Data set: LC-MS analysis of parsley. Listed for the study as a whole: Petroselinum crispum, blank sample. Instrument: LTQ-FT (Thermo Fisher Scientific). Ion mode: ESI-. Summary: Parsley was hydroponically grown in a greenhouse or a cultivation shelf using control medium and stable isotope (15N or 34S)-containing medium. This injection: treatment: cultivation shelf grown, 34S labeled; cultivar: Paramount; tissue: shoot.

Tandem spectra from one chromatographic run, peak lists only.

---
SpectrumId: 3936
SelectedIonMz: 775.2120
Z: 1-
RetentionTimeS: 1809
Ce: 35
mz_values: [343.2271, 344.1978, 377.2025, 409.9153, 421.8000, 432.1400, 433.3021, 461.2688, 482.3002, 484.1572, 495.1782, 496.2996, 543.3411, 552.6268, 595.4294, 608.4384, 647.2526, 653.5246, 675.2338, 683.2105, 696.0609, 715.8997, 730.1155, 731.4443, 732.5615, 742.3060, 757.1468, 758.2123]
intensity_values: [90, 100, 3, 2, 4, 8, 12, 2, 5, 3, 21, 3, 4, 3, 6, 4, 2, 10, 3, 8, 3, 2, 5, 6, 5, 2, 8, 22]

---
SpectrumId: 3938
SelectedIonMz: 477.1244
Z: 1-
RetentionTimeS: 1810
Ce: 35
mz_values: [161.8776, 175.0102, 191.0052, 261.1429, 275.0771, 293.1605, 315.1115, 317.0978, 331.2967, 343.6802, 361.9111, 370.0445, 370.9899, 379.2314, 406.2276, 417.2650, 431.1744, 432.4308, 447.3313, 457.1041, 458.1184, 459.3138, 460.3900, 468.7134]
intensity_values: [2, 3, 2, 2, 2, 7, 3, 2, 2, 2, 5, 2, 3, 3, 4, 11, 100, 5, 2, 3, 8, 10, 3, 2]

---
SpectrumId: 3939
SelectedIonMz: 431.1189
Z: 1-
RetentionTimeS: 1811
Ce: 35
mz_values: [124.9638, 136.9205, 137.9542, 138.8878, 149.0638, 150.0020, 151.0707, 167.0234, 168.0047, 168.9370, 179.0570, 223.1245, 239.1491, 257.1474, 283.1429, 299.1004, 300.1593, 301.1016, 343.1622, 389.2707, 415.2437]
intensity_values: [3, 18, 17, 2, 2, 5, 4, 7, 21, 8, 5, 4, 12, 19, 11, 5, 7, 100, 4, 8, 65]

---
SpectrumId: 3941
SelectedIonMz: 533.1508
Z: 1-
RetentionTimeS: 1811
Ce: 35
mz_values: [160.9409, 235.1442, 253.0709, 289.2550, 311.2592, 312.2654, 325.2413, 347.0903, 370.1483, 371.4586, 399.1367, 415.1268, 417.1703, 418.0101, 432.2522, 443.1328, 443.9637, 452.9832, 470.0862, 471.3170, 473.2096, 487.0131, 488.1649, 488.9806, 495.1255, 497.5213, 503.5735, 515.3764]
intensity_values: [8, 6, 13, 7, 14, 24, 8, 7, 5, 9, 5, 5, 5, 6, 15, 5, 7, 4, 18, 11, 11, 100, 12, 11, 8, 9, 15, 68]

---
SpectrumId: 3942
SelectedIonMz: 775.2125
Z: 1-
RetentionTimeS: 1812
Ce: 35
mz_values: [279.1399, 343.2086, 344.2687, 346.1944, 386.2740, 426.2568, 431.3919, 433.1597, 455.9180, 543.2700, 548.2498, 608.6312, 610.4688, 611.3855, 653.6816, 686.0477, 688.2584, 717.5733, 730.5888, 740.3259, 746.6226, 753.5193, 757.7381, 758.3661]
intensity_values: [4, 100, 41, 6, 5, 15, 15, 10, 8, 5, 11, 10, 8, 4, 14, 2, 2, 11, 13, 17, 5, 3, 17, 4]

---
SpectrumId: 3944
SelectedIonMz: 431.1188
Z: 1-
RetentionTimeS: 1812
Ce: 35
mz_values: [136.9134, 143.0437, 156.9360, 158.9856, 160.9041, 174.9866, 179.0531, 191.0457, 217.0464, 258.8877, 277.1327, 281.1852, 293.1877, 299.1876, 301.1220, 311.1735, 319.1388, 337.1734, 387.2309, 413.3039]
intensity_values: [100, 4, 7, 2, 4, 6, 9, 4, 10, 4, 22, 5, 8, 19, 3, 4, 11, 39, 3, 5]

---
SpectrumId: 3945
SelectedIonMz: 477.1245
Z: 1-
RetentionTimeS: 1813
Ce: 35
mz_values: [161.0429, 174.9174, 175.9458, 217.1275, 293.1276, 301.0716, 361.4176, 387.1646, 397.3977, 414.1245, 431.0925, 432.2307, 433.2427, 441.1888, 457.3628, 458.4092, 459.3763]
intensity_values: [2, 4, 3, 3, 5, 2, 3, 2, 4, 3, 100, 4, 5, 5, 10, 13, 14]

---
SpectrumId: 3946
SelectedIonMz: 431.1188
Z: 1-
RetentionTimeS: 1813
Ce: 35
mz_values: [124.9779, 136.9981, 138.0080, 148.9340, 149.9988, 150.9746, 166.9602, 167.9629, 169.0206, 178.9459, 223.1003, 239.0813, 257.0506, 283.1372, 299.1736, 301.1113, 338.1592, 343.2235, 389.2072, 415.1968]
intensity_values: [4, 8, 4, 3, 7, 3, 6, 25, 5, 4, 5, 9, 21, 9, 2, 100, 3, 3, 8, 65]

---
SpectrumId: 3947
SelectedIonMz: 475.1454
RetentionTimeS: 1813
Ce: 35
mz_values: [157.0129, 161.1075, 163.1374, 172.9882, 174.9207, 179.0634, 233.1344, 281.2339, 283.2777, 299.1475, 337.1219, 339.3001, 343.3279, 352.9872, 355.3337, 357.2579, 369.2698, 385.2874, 395.3098, 413.2295, 415.1931, 428.1964, 429.0616, 430.0596, 431.2136, 439.3179, 456.7232, 457.3394]
intensity_values: [17, 5, 6, 21, 24, 2, 3, 8, 4, 16, 4, 6, 6, 2, 2, 11, 11, 3, 7, 14, 50, 3, 5, 4, 5, 10, 21, 100]

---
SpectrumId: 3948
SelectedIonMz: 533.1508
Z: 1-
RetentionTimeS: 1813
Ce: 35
mz_values: [219.0769, 252.2658, 267.1835, 311.2625, 317.3047, 325.1854, 353.1339, 358.1873, 363.2228, 369.3521, 371.4202, 395.0865, 401.3209, 417.5067, 425.2382, 426.0982, 443.2064, 445.2673, 458.9788, 473.3029, 475.2112, 486.9926, 489.2258, 495.3539, 497.2540, 498.9456, 514.8727, 516.0065]
intensity_values: [3, 4, 5, 4, 7, 31, 4, 4, 5, 4, 15, 7, 5, 8, 7, 4, 6, 3, 5, 4, 14, 100, 11, 5, 11, 4, 45, 16]

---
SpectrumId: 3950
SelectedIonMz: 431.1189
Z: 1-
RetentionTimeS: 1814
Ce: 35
mz_values: [136.9667, 152.8981, 156.9654, 160.9408, 175.0237, 178.9491, 190.9209, 199.1181, 201.0924, 216.9121, 259.0508, 274.9289, 277.1285, 281.2549, 293.1714, 298.9752, 301.1501, 311.1672, 319.1899, 337.1569, 369.3354, 371.1221, 387.2845, 413.2373]
intensity_values: [100, 2, 14, 12, 9, 15, 8, 2, 4, 10, 8, 3, 39, 3, 11, 17, 3, 7, 18, 54, 3, 2, 4, 9]

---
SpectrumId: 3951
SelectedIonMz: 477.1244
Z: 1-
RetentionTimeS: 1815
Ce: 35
mz_values: [156.9067, 172.9507, 174.0572, 174.9215, 293.1215, 300.1005, 308.3150, 315.1117, 343.2928, 359.2373, 369.1808, 396.2944, 414.4406, 415.6611, 416.3325, 417.4402, 431.1750, 432.3370, 433.2180, 440.0939, 441.2782, 457.2112, 458.2134, 459.1233]
intensity_values: [3, 3, 4, 6, 9, 5, 3, 2, 2, 3, 3, 2, 2, 4, 8, 7, 100, 4, 5, 3, 4, 7, 34, 10]

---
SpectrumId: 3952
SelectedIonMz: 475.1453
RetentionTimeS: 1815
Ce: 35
mz_values: [157.0605, 172.9747, 174.9216, 190.9489, 215.0900, 299.1301, 337.3461, 339.2422, 343.1444, 357.2661, 369.1992, 395.4104, 397.2186, 399.0600, 413.4084, 415.2393, 430.4982, 439.2712, 457.2899]
intensity_values: [12, 13, 19, 2, 5, 16, 2, 4, 4, 8, 11, 8, 2, 2, 14, 41, 7, 9, 100]

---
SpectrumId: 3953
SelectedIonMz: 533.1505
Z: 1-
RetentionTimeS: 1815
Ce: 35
mz_values: [177.0224, 182.0718, 244.1829, 253.0944, 311.2515, 319.2465, 324.9584, 329.2161, 357.2501, 367.1191, 376.3696, 385.2988, 399.1576, 424.7410, 441.0389, 443.3165, 445.1257, 446.1147, 449.3551, 467.3572, 473.1766, 477.3749, 486.8865, 489.0895, 495.5254, 497.3560, 503.4741, 515.2670]
intensity_values: [17, 12, 9, 9, 48, 11, 48, 17, 4, 6, 18, 18, 47, 23, 16, 15, 20, 5, 7, 6, 22, 21, 100, 24, 23, 25, 24, 68]

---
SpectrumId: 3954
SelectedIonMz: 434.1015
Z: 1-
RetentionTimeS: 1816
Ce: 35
mz_values: [124.9528, 149.9422, 151.0239, 167.0021, 168.0126, 168.9585, 179.1102, 223.1771, 239.1175, 240.1793, 257.1101, 258.1402, 283.0916, 301.0900, 302.1012, 343.1890, 389.2665, 415.1698, 416.2094]
intensity_values: [5, 8, 3, 7, 29, 9, 4, 5, 12, 2, 21, 3, 10, 100, 15, 4, 8, 57, 13]

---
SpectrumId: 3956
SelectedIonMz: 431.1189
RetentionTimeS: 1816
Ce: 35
mz_values: [137.0110, 142.9107, 156.9187, 160.9697, 175.0561, 179.0757, 180.9678, 195.0078, 199.0453, 201.0200, 217.0562, 258.9543, 268.9664, 275.2551, 277.1661, 281.2325, 283.2821, 293.2332, 299.1656, 301.1918, 311.0385, 319.0544, 337.2242, 369.2035, 371.1146, 387.1896, 395.2988, 413.1757]
intensity_values: [100, 8, 18, 9, 11, 10, 3, 4, 5, 4, 24, 6, 4, 2, 49, 4, 4, 12, 18, 5, 6, 28, 89, 8, 4, 6, 2, 13]

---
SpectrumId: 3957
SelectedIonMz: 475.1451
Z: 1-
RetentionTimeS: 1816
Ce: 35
mz_values: [141.0255, 143.0241, 156.9409, 158.9760, 173.0526, 174.9013, 190.8755, 215.0363, 235.0283, 281.2160, 299.1952, 336.9977, 339.2043, 343.2608, 357.2928, 369.2294, 395.2551, 413.2298, 415.2332, 429.1497, 431.3644, 439.2321, 457.2674]
intensity_values: [2, 4, 25, 3, 18, 20, 3, 8, 3, 7, 27, 5, 7, 5, 4, 8, 5, 19, 40, 2, 3, 10, 100]

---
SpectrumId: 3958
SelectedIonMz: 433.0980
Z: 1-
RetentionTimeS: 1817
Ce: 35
mz_values: [124.9793, 149.0285, 150.0003, 150.9564, 166.9922, 167.9573, 168.9996, 179.0155, 223.1265, 239.0976, 257.0425, 258.0954, 283.1337, 299.1921, 301.1218, 302.0961, 343.1401, 371.2328, 389.1477, 415.1581, 416.2519]
intensity_values: [3, 3, 9, 3, 6, 27, 10, 4, 5, 11, 21, 3, 10, 2, 100, 19, 3, 3, 7, 60, 15]

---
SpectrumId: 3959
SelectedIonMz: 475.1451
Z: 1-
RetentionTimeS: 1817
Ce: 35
mz_values: [157.0309, 173.0851, 175.0484, 178.8201, 191.0638, 214.9900, 299.2186, 300.2706, 339.2159, 357.3944, 369.2202, 395.4112, 413.3344, 414.2789, 415.2591, 416.2805, 432.3137, 439.2684, 457.1923, 458.2571]
intensity_values: [11, 12, 18, 3, 3, 8, 13, 3, 4, 3, 5, 4, 15, 2, 35, 6, 2, 13, 100, 25]

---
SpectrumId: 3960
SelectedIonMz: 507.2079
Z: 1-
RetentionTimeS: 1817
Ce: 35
mz_values: [419.3502, 461.2707]
intensity_values: [2, 100]

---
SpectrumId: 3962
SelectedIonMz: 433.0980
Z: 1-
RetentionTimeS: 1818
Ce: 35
mz_values: [125.0430, 149.0704, 150.0438, 151.0429, 167.0630, 167.9614, 169.0406, 179.0493, 223.0194, 239.1820, 257.0688, 258.1790, 283.0715, 301.1507, 302.2063, 343.2228, 389.2651, 415.2045, 416.1686]
intensity_values: [4, 2, 8, 3, 6, 28, 9, 5, 4, 13, 21, 3, 11, 100, 14, 3, 7, 62, 11]

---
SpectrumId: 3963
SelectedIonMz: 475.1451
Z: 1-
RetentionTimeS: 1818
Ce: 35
mz_values: [137.1104, 156.9723, 173.0743, 174.9377, 178.9354, 214.9832, 281.2829, 299.1509, 339.3625, 357.2307, 369.2400, 395.3484, 413.2516, 414.3835, 415.2368, 416.2534, 439.2307, 440.0973, 457.2166, 458.2836]
intensity_values: [2, 12, 7, 11, 2, 8, 2, 12, 4, 6, 6, 7, 10, 3, 29, 5, 11, 3, 100, 13]

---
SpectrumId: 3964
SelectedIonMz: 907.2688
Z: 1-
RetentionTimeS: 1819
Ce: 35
mz_values: [431.2645, 456.9954, 475.2266, 493.4102, 506.2567, 525.1369, 540.2736, 543.0309, 720.3535, 789.1893, 863.6179, 887.3602, 889.4413, 892.5238]
intensity_values: [26, 3, 100, 5, 3, 3, 3, 3, 2, 4, 8, 4, 7, 4]

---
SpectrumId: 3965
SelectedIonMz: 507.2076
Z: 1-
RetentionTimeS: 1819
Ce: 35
mz_values: [344.1687, 345.2873, 461.2720, 489.1158]
intensity_values: [3, 4, 100, 3]

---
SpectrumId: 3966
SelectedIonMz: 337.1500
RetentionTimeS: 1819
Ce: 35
mz_values: [112.9031, 115.0210, 145.0582, 157.1660, 161.0061, 165.0248, 171.1411, 178.9770, 189.1404, 191.0554, 213.2018, 218.9626, 237.0706, 250.0330, 250.9864, 263.2204, 270.9573, 275.2490, 277.1433, 277.8741, 279.1314, 291.1151, 293.2251, 295.0741, 306.0230, 316.9792, 318.0691, 319.2305]
intensity_values: [5, 5, 3, 11, 19, 5, 7, 3, 72, 3, 4, 10, 31, 5, 2, 16, 4, 9, 30, 4, 3, 79, 95, 4, 3, 4, 3, 100]

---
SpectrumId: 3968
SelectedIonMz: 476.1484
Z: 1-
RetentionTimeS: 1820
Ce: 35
mz_values: [156.8555, 173.0198, 174.8198, 179.0914, 214.9721, 281.0304, 299.2167, 300.1594, 337.1872, 339.2388, 357.2036, 369.2517, 370.4134, 395.2661, 413.3144, 415.2133, 416.2276, 439.3056, 440.2030, 457.1902, 458.1834]
intensity_values: [12, 12, 19, 3, 5, 2, 12, 3, 3, 4, 6, 5, 2, 9, 7, 32, 6, 8, 2, 100, 18]

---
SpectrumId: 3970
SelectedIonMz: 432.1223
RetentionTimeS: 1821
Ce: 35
mz_values: [124.0830, 124.9240, 136.9328, 149.0796, 149.9226, 156.9983, 161.0767, 166.9966, 167.9512, 168.9807, 179.0380, 191.0235, 201.1454, 216.9765, 222.9336, 239.1484, 257.1344, 277.1977, 278.1261, 283.0488, 301.0811, 319.1775, 337.1726, 338.1817, 343.1652, 389.2958, 413.2734, 415.2551]
intensity_values: [2, 3, 7, 4, 6, 3, 2, 10, 21, 6, 4, 4, 3, 3, 4, 10, 26, 6, 3, 14, 100, 2, 10, 7, 5, 6, 3, 72]

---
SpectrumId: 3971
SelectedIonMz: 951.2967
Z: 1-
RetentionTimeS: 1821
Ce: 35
mz_values: [475.3160, 905.2399]
intensity_values: [100, 2]

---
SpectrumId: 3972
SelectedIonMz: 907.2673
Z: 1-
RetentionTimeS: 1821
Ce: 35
mz_values: [431.2855, 475.3379, 490.1843, 559.0620, 595.0915, 625.7401, 635.4885, 680.7940, 728.5405, 787.4040, 805.2402, 846.2122, 863.7036, 875.8839, 888.0959]
intensity_values: [34, 100, 2, 3, 3, 4, 4, 5, 3, 4, 3, 5, 8, 8, 9]

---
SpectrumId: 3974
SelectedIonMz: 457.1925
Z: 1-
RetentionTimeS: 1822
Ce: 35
mz_values: [282.9536, 294.9095, 395.1286, 411.3489, 413.3100, 438.3353, 439.3502]
intensity_values: [2, 4, 2, 100, 2, 11, 26]

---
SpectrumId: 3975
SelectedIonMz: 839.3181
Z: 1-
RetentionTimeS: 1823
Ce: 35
mz_values: [295.1252, 340.8888, 351.2344, 395.2411, 428.1929, 448.0463, 475.2889, 477.2288, 495.5320, 521.1105, 529.2529, 531.1190, 543.5692, 620.8704, 643.2449, 660.2881, 689.2172, 694.6541, 703.2236, 707.6295, 722.8896, 795.4737, 803.6266, 805.3177, 807.5408, 820.9169, 821.5249, 829.4372]
intensity_values: [11, 4, 18, 10, 6, 5, 100, 4, 11, 5, 7, 9, 11, 5, 4, 25, 4, 9, 6, 6, 16, 26, 10, 10, 6, 63, 8, 17]

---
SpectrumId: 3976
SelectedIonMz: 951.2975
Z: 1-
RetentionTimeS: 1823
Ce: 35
mz_values: [475.3231, 891.2680]
intensity_values: [100, 2]

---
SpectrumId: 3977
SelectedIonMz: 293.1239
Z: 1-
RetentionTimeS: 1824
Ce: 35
mz_values: [85.0548, 88.9463, 100.9152, 105.0107, 113.0548, 118.9672, 131.0081, 142.9616, 149.0481, 160.9922, 221.0997, 233.1590, 247.2915, 249.1345, 274.1465, 275.2054]
intensity_values: [3, 24, 25, 2, 52, 43, 69, 11, 3, 5, 2, 7, 3, 2, 2, 100]

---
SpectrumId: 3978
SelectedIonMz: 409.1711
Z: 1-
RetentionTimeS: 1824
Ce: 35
mz_values: [152.9444, 161.1011, 165.9233, 175.0843, 191.0153, 229.8569, 233.0737, 235.0164, 247.8089, 277.2684, 278.1289, 336.3177, 345.3347, 347.7326, 361.0782, 362.1393, 363.2538, 364.1676, 366.2595, 367.3322, 374.3881, 391.2775, 392.2984, 393.3743]
intensity_values: [29, 5, 9, 9, 3, 3, 10, 6, 6, 8, 7, 6, 8, 10, 5, 29, 68, 100, 27, 5, 10, 18, 31, 9]

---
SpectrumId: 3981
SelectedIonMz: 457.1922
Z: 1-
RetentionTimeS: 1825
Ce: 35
mz_values: [385.2265, 411.2603, 438.2102, 439.3458]
intensity_values: [2, 100, 3, 5]

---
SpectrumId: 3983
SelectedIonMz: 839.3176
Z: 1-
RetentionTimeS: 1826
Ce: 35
mz_values: [315.2636, 347.3578, 379.8561, 413.0693, 475.1553, 487.3555, 494.0270, 498.3535, 543.4952, 552.3994, 624.2762, 663.2796, 676.2195, 677.2747, 721.2380, 751.1960, 753.3028, 779.5180, 792.6932, 794.8469, 820.5995, 829.4904]
intensity_values: [4, 4, 2, 3, 100, 4, 3, 5, 6, 3, 2, 2, 2, 2, 10, 9, 3, 4, 3, 5, 2, 12]

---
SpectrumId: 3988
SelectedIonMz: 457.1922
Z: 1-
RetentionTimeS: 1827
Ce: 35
mz_values: [411.2572]
intensity_values: [100]

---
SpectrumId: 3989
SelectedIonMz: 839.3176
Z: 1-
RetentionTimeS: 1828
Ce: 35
mz_values: [343.1128, 375.1747, 471.2466, 475.3079, 477.8528, 479.1118, 553.5786, 575.4162, 577.3300, 593.2345, 601.1484, 618.3655, 663.3387, 667.6709, 705.5518, 707.4559, 723.6465, 745.4271, 746.6113, 752.6733, 753.3504, 795.4491, 802.8967, 809.4717, 819.7213, 821.4930]
intensity_values: [12, 7, 7, 100, 14, 7, 11, 21, 4, 4, 8, 2, 4, 18, 5, 10, 11, 11, 10, 5, 4, 45, 6, 29, 6, 39]

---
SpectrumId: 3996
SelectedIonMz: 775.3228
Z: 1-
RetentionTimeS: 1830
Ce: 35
mz_values: [341.2166, 343.2025, 396.1621, 411.3198, 461.0606, 481.0037, 496.9507, 509.7015, 529.5604, 545.1620, 548.4874, 648.5616, 660.0439, 669.2628, 694.4489, 731.2004, 734.3229, 739.5784, 740.2105, 758.1384]
intensity_values: [5, 12, 4, 100, 5, 2, 3, 2, 3, 2, 2, 5, 2, 2, 4, 9, 3, 3, 2, 2]

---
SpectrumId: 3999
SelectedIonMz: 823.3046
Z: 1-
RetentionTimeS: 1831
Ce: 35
mz_values: [411.2311]
intensity_values: [100]

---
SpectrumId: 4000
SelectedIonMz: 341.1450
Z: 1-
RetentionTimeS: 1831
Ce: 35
mz_values: [101.0898, 112.9567, 118.9622, 130.9542, 135.1439, 138.9962, 142.9969, 149.1306, 158.8153, 160.8922, 179.0060, 205.1631, 207.0931, 208.1733, 252.8909, 264.8358, 266.1915, 276.9157, 285.1249, 295.0760, 305.2690]
intensity_values: [5, 11, 8, 3, 6, 5, 11, 4, 2, 10, 25, 3, 4, 4, 4, 3, 5, 3, 2, 100, 3]

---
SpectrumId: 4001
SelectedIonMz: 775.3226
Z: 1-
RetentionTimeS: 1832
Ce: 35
mz_values: [255.1848, 343.2899, 411.2979, 461.2454, 641.4622, 645.2929, 744.6477, 757.2337]
intensity_values: [2, 6, 100, 4, 2, 5, 4, 4]

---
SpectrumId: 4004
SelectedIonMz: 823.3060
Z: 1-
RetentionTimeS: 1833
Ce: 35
mz_values: [411.2186]
intensity_values: [100]

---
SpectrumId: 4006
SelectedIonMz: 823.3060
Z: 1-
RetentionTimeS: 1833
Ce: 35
mz_values: [280.3205, 411.2158, 412.3479, 433.4384, 465.1900, 470.3848, 528.1672, 536.5873, 567.3858, 649.5433, 650.5418, 680.3585, 685.9366, 693.3978, 694.1946, 716.2949, 738.1517, 764.5207, 780.5925, 803.3788, 805.8908]
intensity_values: [4, 100, 61, 4, 3, 5, 5, 4, 4, 6, 5, 3, 4, 4, 3, 3, 2, 8, 5, 5, 9]

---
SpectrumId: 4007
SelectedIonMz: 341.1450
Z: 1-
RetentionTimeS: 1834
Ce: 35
mz_values: [100.9218, 113.0599, 118.8425, 130.9627, 135.0368, 143.0433, 149.0880, 155.0679, 157.1164, 160.9712, 165.1057, 179.0442, 180.9938, 207.9062, 209.1552, 240.2259, 249.0122, 253.1325, 259.1591, 261.1199, 266.1473, 291.3398, 295.2168, 297.1827, 299.2673, 322.9547, 324.0507]
intensity_values: [35, 53, 79, 29, 43, 34, 14, 5, 11, 84, 5, 100, 5, 17, 42, 27, 34, 10, 26, 29, 28, 31, 49, 12, 28, 11, 28]

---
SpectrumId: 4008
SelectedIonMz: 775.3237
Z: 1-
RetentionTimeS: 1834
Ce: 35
mz_values: [325.3192, 343.2362, 411.2745, 412.2589, 431.3691, 433.3949, 539.2917, 547.3873, 553.9285, 597.4563, 618.5308, 646.2825, 687.5043, 730.5225, 754.9737, 757.2661]
intensity_values: [3, 7, 100, 6, 3, 4, 3, 4, 3, 3, 3, 2, 3, 3, 3, 12]

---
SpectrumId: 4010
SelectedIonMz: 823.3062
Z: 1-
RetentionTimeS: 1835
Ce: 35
mz_values: [411.2750]
intensity_values: [100]

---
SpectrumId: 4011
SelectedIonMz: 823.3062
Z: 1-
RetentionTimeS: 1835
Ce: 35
mz_values: [411.2477]
intensity_values: [100]

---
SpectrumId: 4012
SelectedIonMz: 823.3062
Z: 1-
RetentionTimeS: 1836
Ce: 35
mz_values: [279.1526, 341.1483, 349.3645, 411.3936, 412.3146, 413.3379, 418.0396, 495.3776, 523.1899, 528.5374, 589.3710, 647.5827, 685.0048, 733.2577, 735.2899, 764.4525, 778.7755, 781.4498, 789.2719, 793.9357, 807.2016]
intensity_values: [4, 8, 6, 98, 100, 47, 7, 7, 7, 5, 17, 9, 8, 8, 41, 12, 6, 12, 3, 8, 4]

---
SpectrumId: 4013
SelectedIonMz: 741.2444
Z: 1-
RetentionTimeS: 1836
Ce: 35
mz_values: [279.3492, 329.1559, 385.0347, 391.2578, 411.1753, 444.4684, 475.4925, 520.8914, 535.3002, 546.3099, 565.2932, 579.3408, 609.1246, 627.4579, 650.2528, 653.4055, 659.7252, 688.1462, 694.9528, 696.7123, 697.3566, 723.0884, 723.6994]
intensity_values: [7, 49, 2, 2, 100, 2, 4, 4, 7, 3, 7, 3, 3, 3, 8, 3, 2, 3, 4, 8, 14, 31, 4]

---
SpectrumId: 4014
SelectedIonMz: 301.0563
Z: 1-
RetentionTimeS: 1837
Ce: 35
mz_values: [124.9764, 149.9181, 151.0012, 167.0901, 167.9883, 169.0287, 181.0520, 211.0464, 223.0046, 241.0897, 257.1227, 283.0679]
intensity_values: [14, 6, 4, 9, 100, 50, 3, 2, 2, 3, 7, 96]
